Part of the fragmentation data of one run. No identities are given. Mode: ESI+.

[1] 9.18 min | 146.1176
55.0554/11
72.0818/51
75.0928/4
83.0500/4
84.0818/13
86.0609/4
88.0402/10
101.0605/47
112.1128/11
121.9669/4
123.9651/15
128.1074/18
129.1393/9
146.1181/100

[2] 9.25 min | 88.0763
70.0662/33
72.0454/4
72.0818/22
88.0766/100

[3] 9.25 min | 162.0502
69.0904/5
99.0621/5
105.0347/39
129.0672/5
162.0509/100

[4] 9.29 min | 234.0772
112.0739/27
138.0529/6
144.9935/94
234.0777/100

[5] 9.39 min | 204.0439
72.0818/29
101.0176/100
149.0238/25
157.0766/5
158.0390/6
158.1184/5
204.0443/71

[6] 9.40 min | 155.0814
95.0612/37
109.0767/4
131.9617/7
137.0714/100
149.9725/11
155.0820/56

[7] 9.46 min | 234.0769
112.0740/21
144.9935/95
234.0778/100

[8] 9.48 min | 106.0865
70.0662/68
88.0766/100
106.0870/83

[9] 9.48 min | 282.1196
150.0780/100
282.1209/19

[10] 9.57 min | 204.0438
57.0709/5
72.0818/5
101.0176/100
149.0238/44
158.0384/5
204.0441/68

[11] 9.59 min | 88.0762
70.0662/33
72.0455/3
72.0818/15
88.0766/100

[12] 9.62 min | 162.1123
55.0553/1
60.0819/9
72.0452/1
73.0657/3
84.0817/2
85.0293/2
90.0558/5
102.0921/14
103.0397/12
144.1019/1
162.1130/100

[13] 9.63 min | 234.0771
112.0740/25
144.9935/100
234.0778/97

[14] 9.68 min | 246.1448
72.0818/35
130.0502/22
147.0770/100
229.1191/9
246.1459/27

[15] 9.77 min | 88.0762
70.0661/29
72.0455/4
72.0818/16
88.0766/100

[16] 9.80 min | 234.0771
101.0176/4
112.0740/24
144.9935/94
234.0777/100

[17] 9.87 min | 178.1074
74.0611/13
88.0225/15
88.0767/5
114.0921/8
132.1026/75
149.0241/5
160.0977/5
178.1082/100

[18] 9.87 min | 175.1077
72.0818/67
98.9851/21
118.0869/76
129.1029/100
130.0874/7
175.1086/14

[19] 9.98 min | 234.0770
112.0741/23
144.9936/92
234.0778/100

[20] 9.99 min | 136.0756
91.0551/89
92.0584/4
109.0657/4
118.0657/4
119.0498/68
120.0533/4
136.0762/100

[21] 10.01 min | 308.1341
100.0766/9
128.0714/11
130.0871/4
146.0817/100
308.1351/5

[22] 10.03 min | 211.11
90.0921/5
150.0894/4
166.0846/91
211.1063/100

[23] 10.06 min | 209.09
112.0376/43
138.0533/10
152.0468/2
209.0906/100

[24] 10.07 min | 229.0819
100.0766/2
211.0721/46
229.0828/100

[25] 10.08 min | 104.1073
58.0662/11
60.0819/15
70.0663/3
88.0765/3
104.1078/100

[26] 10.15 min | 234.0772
112.0741/25
144.9936/95
234.0780/100

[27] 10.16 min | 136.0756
91.0552/96
92.0586/5
118.0662/5
119.0499/72
136.0763/100

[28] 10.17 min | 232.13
72.0819/84
133.0615/100
215.1033/20
232.1309/16

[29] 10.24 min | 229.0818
69.0346/13
70.0661/6
97.0292/26
116.0712/5
143.0819/2
171.0777/2
195.0767/2
196.0613/5
211.0723/40
212.0755/3
213.0879/3
229.0830/100

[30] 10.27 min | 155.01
57.0347/12
98.9851/100
155.0111/20

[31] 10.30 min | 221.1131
56.0506/5
74.0611/100
102.0558/6
120.0663/49
130.0505/6
159.0771/11
203.1035/31
221.1140/17

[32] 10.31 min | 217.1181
70.0662/100
74.0610/5
84.0454/14
106.0507/34
116.0714/21
199.0722/6
217.1198/50

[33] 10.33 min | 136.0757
91.0552/91
92.0585/4
118.0658/5
119.0499/64
120.0533/4
136.0763/100

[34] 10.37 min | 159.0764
56.0506/5
58.0662/4
70.0663/7
76.9289/9
85.0771/6
88.0402/5
100.0397/5
102.0558/12
113.0716/9
114.0558/22
131.0821/100
142.0505/11
159.0771/15

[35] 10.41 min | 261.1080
149.0241/5
155.0171/6
171.0114/7
213.0879/11
225.0885/6
243.0985/100
244.1032/5
261.1094/51

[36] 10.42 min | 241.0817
84.0454/100
85.0657/11
129.0664/7
130.0505/45
195.0770/5
223.0718/8
241.0825/35

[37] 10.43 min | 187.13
70.0662/100
116.0713/11

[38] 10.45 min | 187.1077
70.0662/100
116.0713/14
187.1086/38

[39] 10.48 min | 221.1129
56.0507/5
74.0611/100
102.0558/5
120.0662/45
130.0510/5
159.0772/11
203.1034/33
221.1144/14

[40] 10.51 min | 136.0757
91.0551/93
92.0583/4
109.0656/4
118.0658/5
119.0497/71
120.0531/4
136.0762/100

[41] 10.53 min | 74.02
56.0505/100
57.0346/17

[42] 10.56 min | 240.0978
60.0455/4
95.0613/8
166.0984/11
194.0932/59
195.0962/3
196.1087/8
212.1038/15
222.0900/7
240.0989/100

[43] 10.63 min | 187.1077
70.0662/100
88.0225/22
116.0713/45
187.1086/58

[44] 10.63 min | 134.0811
56.0506/8
74.0611/100
88.0766/20
134.0817/25

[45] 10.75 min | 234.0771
112.0741/24
144.9936/95
234.0779/100

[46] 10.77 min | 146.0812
55.0552/7
60.0454/5
70.0297/8
72.0818/6
82.0661/58
84.0451/3
86.0610/23
88.0403/3
100.0403/11
100.0765/44
128.0714/34
128.0822/6
130.0500/5
146.0817/100

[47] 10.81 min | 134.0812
56.0506/9
58.0663/11
70.0664/4
74.0246/4
74.0611/100
88.0766/51
134.0816/34

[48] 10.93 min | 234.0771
112.0739/26
144.9936/95
174.0769/21
234.0777/100

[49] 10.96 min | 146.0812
55.0554/6
72.0819/5
82.0661/68
86.0611/26
100.0766/47
128.0714/36
128.0825/8
146.0819/100

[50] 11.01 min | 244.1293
70.0661/100
84.0455/7
116.0709/44
127.0870/41
141.1028/21
155.0823/43
169.0979/9
181.0591/32
181.0974/8
187.1080/9
209.0929/21
226.1194/96
227.1030/79
244.1311/52

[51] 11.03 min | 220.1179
90.0559/5
98.0608/18
104.1077/8
116.0713/100
132.0659/13
154.0504/8
184.0615/6
202.0708/12
205.1591/4
220.1175/28

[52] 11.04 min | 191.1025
74.0610/12
120.0662/100
130.0500/17
132.0662/19
149.0238/26
150.0278/7
173.0922/16
191.1029/16

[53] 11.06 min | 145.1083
60.0567/13
82.0661/6
86.0610/100
100.0766/6
128.0824/33
145.1089/29

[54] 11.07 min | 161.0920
86.0610/10
87.0450/8
90.0558/100
102.0559/9
114.0559/13
115.0874/13
161.0925/82

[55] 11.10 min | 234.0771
112.0741/24
144.9935/95
174.0770/43
175.0800/8
191.0414/7
234.0778/100

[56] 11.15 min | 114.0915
56.0505/3
68.0506/20
69.0345/1
69.0709/3
70.0661/3
79.0551/4
86.0610/11
95.0612/4
96.0815/4
97.0655/1
114.0921/100

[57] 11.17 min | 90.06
72.0449/18
72.0818/100
84.0307/15

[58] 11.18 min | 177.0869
60.0456/100
74.0611/45
84.0454/5
88.0226/13
90.0559/11
92.0716/5
98.9850/5
114.0558/6
118.0509/5
131.0823/10
149.0243/18
159.0767/9
177.0876/18

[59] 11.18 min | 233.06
112.0742/13
132.0663/5
144.9935/52
174.0768/100

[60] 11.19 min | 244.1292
70.0662/67
116.0714/30
127.0870/44
128.0709/16
134.0195/18
142.0872/15
155.0818/39
169.0977/13
173.0925/14
181.0983/8
187.1087/17
226.1196/70
227.1036/100
244.1315/40

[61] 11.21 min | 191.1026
74.0612/16
102.0559/10
120.0662/100
130.0504/13
132.0658/20
145.0971/6
149.0240/19
150.0273/7
159.0773/15
173.0924/14
191.1027/20

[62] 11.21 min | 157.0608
111.0561/95
114.0558/32
139.0508/41
157.0615/100

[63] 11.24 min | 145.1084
60.0567/14
82.0661/9
86.0610/100
87.0449/6
100.0767/4
121.9667/13
128.0714/6
128.0825/30
145.1090/31

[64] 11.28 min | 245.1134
70.0661/13
87.0451/4
111.0562/11
112.0877/4
116.0713/7
123.0559/4
134.0195/8
141.0662/23
197.0923/13
226.1191/12
227.0820/4
227.1034/87
228.1064/10
245.1142/100

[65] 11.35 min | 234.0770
87.0566/5
112.0742/25
130.0508/5
144.9936/93
174.0770/8
234.0782/100

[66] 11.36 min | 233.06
112.0742/25
144.9936/100
174.0767/42
217.0833/7

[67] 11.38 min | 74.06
56.0506/100
57.0347/40
74.0611/84

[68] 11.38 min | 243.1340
84.0454/60
86.0974/80
129.0668/7
130.9390/9
132.1026/98
141.0664/9
168.0792/6
187.0016/6
197.1293/100
221.0448/6
225.1242/6
226.1201/8
227.1035/8
243.1360/34

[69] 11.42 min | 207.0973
60.0455/65
74.0611/54
102.0559/9
106.0506/8
116.0537/10
116.0713/6
120.0662/100
130.0506/14
172.0606/22
189.0877/58
207.0982/25

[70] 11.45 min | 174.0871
60.0567/8
70.0661/70
71.0501/13
112.0876/4
114.0556/100
174.0880/52

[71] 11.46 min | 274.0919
70.0661/17
97.0293/54
127.0397/8
127.0872/16
130.0505/100
142.0504/22
155.0820/15
192.0655/11
226.0717/35
234.0779/9
238.0718/85
256.0821/49
256.1269/13
274.0928/21

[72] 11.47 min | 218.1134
70.0662/6
83.0614/15
84.0454/19
90.0558/48
101.0716/11
130.0507/5
155.0820/13
174.0078/5
183.0768/5
192.0181/5
200.1037/100
201.0877/66
202.0910/6
218.1132/7

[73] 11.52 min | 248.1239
74.0610/52
84.0453/17
86.0975/13
119.0822/12
120.0663/11
130.0503/29
132.1026/16
147.0769/100
170.0455/27
201.1238/20
213.0872/23
230.1143/49
231.0982/46
248.1251/74

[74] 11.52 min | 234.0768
112.0740/23
144.9935/92
234.0778/100

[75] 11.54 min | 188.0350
70.0662/5
83.0863/3
88.0224/23
96.0064/12
124.0375/66
128.0710/9
141.1026/18
142.0866/3
142.1061/3
143.0143/3
150.0081/3
170.0813/5
171.0092/3
188.0358/100

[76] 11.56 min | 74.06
56.0506/100
57.0346/38
74.0611/85

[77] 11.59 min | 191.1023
62.0611/100
84.0453/23
128.0712/43
130.0504/22
149.0246/7
173.0929/17
174.0767/69
191.1032/29

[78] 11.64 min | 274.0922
84.0454/6
97.0292/55
114.0559/6
127.0394/9
130.0505/94
142.0503/21
192.0657/10
226.0719/39
238.0717/100
239.0755/5
256.0825/52
274.0930/26

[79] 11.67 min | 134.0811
70.0662/59
71.0502/100
72.0536/4
88.0766/67
116.0715/9
134.0816/21

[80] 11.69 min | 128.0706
82.0661/21
83.0612/14
84.0453/36
86.0610/100
100.0763/13
110.0608/9
111.0560/22
128.0713/80

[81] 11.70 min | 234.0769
112.0741/24
144.9935/89
217.0568/6
234.0779/100

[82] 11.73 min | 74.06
56.0506/100
57.0346/20
74.0610/53

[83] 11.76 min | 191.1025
62.0611/100
84.0453/22
128.0712/33
130.0504/22
173.0927/18
174.0767/62
191.1031/24

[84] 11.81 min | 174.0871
60.0567/7
70.0661/58
71.0502/12
112.0876/4
114.0556/100
116.0713/7
128.0712/14
174.0882/42

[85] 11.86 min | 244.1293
70.0662/72
130.0502/10
147.0769/67
160.0286/5
227.1038/14
244.1302/100

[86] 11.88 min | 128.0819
69.0345/3
86.0610/62
87.0449/7
111.0561/12
128.0824/100

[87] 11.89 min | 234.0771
112.0741/19
144.9935/89
234.0777/100

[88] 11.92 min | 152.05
58.0662/17
59.0741/19
81.0861/1
85.0835/1
134.0608/2
152.0476/100

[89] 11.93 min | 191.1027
62.0612/100
84.0454/23
128.0712/34
130.0505/22
149.0238/8
173.0929/16
174.0769/56
191.1035/26

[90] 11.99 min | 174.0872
60.0567/6
70.0662/48
71.0502/8
98.9850/7
114.0557/100
116.0712/5
128.0712/6
174.0882/39

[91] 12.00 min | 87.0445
53.0034/5
68.0505/4
69.0345/91
70.0378/8
87.0449/100

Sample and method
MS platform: Q Exactive
Preparation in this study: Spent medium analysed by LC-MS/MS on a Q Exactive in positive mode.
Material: spent medium
Method: Q Exactive, positive mode, LC-MS/MS
Treatment: no bacteria (control)
Run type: medium control
Dataset: Avena isolates exudates uptake
